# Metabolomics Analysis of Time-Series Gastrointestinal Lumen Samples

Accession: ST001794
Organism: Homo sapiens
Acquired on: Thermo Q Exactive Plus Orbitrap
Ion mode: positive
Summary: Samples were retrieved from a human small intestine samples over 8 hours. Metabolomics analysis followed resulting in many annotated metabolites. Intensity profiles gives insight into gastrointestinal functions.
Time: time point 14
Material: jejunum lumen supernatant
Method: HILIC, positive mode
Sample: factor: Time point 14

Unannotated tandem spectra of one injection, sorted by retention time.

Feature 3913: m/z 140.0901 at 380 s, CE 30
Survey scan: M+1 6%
SHORT [up to 5%]: [96.0446 113.0792]
MEDIUM [5 to 20%]: [97.0842]
TALL [over 20%]: [140.0901]

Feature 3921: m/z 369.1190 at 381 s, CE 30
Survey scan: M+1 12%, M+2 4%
MEDIUM [5 to 20%]: [145.0288]
TALL [over 20%]: [177.0551]

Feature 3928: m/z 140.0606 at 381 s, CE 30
MEDIUM [5 to 20%]: [95.0685 140.0634]
TALL [over 20%]: [97.0842 113.0791]

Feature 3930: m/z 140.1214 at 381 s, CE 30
MEDIUM [5 to 20%]: [95.0687 96.0445]
TALL [over 20%]: [97.0842 113.0792]

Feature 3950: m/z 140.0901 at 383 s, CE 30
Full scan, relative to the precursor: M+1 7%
SHORT [up to 5%]: [96.0446 113.0795]
MEDIUM [5 to 20%]: [97.0842]
TALL [over 20%]: [140.0902]

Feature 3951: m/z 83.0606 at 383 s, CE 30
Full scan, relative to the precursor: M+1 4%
SHORT [up to 5%]: [56.0499]
TALL [over 20%]: [83.0606]

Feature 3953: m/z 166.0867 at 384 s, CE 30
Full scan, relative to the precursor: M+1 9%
SHORT [up to 5%]: [151.0632]
TALL [over 20%]: [166.0868]

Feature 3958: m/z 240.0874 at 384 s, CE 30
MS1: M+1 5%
SHORT [up to 5%]: [60.0197 60.0226 176.1076]
MEDIUM [5 to 20%]: [96.0446]
TALL [over 20%]: [240.0873]

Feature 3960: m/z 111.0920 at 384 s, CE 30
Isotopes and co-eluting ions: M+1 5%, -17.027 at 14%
TALL [over 20%]: [70.0654 111.0920]

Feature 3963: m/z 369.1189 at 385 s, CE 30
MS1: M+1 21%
MEDIUM [5 to 20%]: [145.0288]
TALL [over 20%]: [177.0552]

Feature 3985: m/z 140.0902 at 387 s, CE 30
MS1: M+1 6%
SHORT [up to 5%]: [96.0444 113.0792]
MEDIUM [5 to 20%]: [97.0843]
TALL [over 20%]: [140.0902]

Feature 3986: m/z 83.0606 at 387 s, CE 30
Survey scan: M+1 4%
SHORT [up to 5%]: [56.0499]
TALL [over 20%]: [83.0606]

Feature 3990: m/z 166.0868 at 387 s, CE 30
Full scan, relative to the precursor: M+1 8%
SHORT [up to 5%]: [151.0634]
TALL [over 20%]: [166.0868]

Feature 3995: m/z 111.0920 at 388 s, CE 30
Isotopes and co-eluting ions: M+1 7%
TALL [over 20%]: [70.0654 111.0920]

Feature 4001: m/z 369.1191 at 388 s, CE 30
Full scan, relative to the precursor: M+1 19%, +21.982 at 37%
MEDIUM [5 to 20%]: [145.0290]
TALL [over 20%]: [177.0553]

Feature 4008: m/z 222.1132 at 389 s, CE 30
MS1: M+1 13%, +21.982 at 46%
SHORT [up to 5%]: [152.0709]
TALL [over 20%]: [222.1131]

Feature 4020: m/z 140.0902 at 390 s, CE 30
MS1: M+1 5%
SHORT [up to 5%]: [96.0448 113.0789]
MEDIUM [5 to 20%]: [97.0842]
TALL [over 20%]: [140.0901]

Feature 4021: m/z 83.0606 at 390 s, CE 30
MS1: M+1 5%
SHORT [up to 5%]: [56.0498]
TALL [over 20%]: [83.0606]

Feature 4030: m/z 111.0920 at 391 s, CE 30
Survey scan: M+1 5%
TALL [over 20%]: [70.0654 111.0920]

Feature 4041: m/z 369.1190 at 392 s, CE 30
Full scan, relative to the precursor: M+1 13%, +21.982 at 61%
MEDIUM [5 to 20%]: [145.0289]
TALL [over 20%]: [177.0552]

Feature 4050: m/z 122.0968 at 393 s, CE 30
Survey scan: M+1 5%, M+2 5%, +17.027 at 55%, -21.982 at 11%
SHORT [up to 5%]: [79.0545]
TALL [over 20%]: [122.0967]

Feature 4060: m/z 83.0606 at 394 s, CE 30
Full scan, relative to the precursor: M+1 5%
SHORT [up to 5%]: [56.0499]
TALL [over 20%]: [83.0606]

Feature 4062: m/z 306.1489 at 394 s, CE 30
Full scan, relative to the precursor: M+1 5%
TALL [over 20%]: [81.0333 81.8903 101.0183 131.0495 132.0525 167.0822 213.0871 258.1746 260.1280 261.0897 288.1221 289.1466]

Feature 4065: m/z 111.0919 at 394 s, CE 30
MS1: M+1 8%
TALL [over 20%]: [70.0653 111.0920]

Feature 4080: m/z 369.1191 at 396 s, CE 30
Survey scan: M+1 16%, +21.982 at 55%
MEDIUM [5 to 20%]: [145.0289]
TALL [over 20%]: [177.0551]

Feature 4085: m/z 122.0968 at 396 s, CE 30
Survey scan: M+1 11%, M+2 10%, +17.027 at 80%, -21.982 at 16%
SHORT [up to 5%]: [79.0545]
TALL [over 20%]: [122.0968]

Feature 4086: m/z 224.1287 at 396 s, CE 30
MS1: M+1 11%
SHORT [up to 5%]: [56.0297 56.0331 134.0969 200.9732]
TALL [over 20%]: [224.1288]

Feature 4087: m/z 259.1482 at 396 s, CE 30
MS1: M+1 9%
TALL [over 20%]: [57.8895 205.0981]

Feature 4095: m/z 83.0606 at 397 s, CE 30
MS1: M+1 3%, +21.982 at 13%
SHORT [up to 5%]: [56.0499]
TALL [over 20%]: [83.0606]

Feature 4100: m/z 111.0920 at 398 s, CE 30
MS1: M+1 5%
TALL [over 20%]: [70.0654 111.0920]
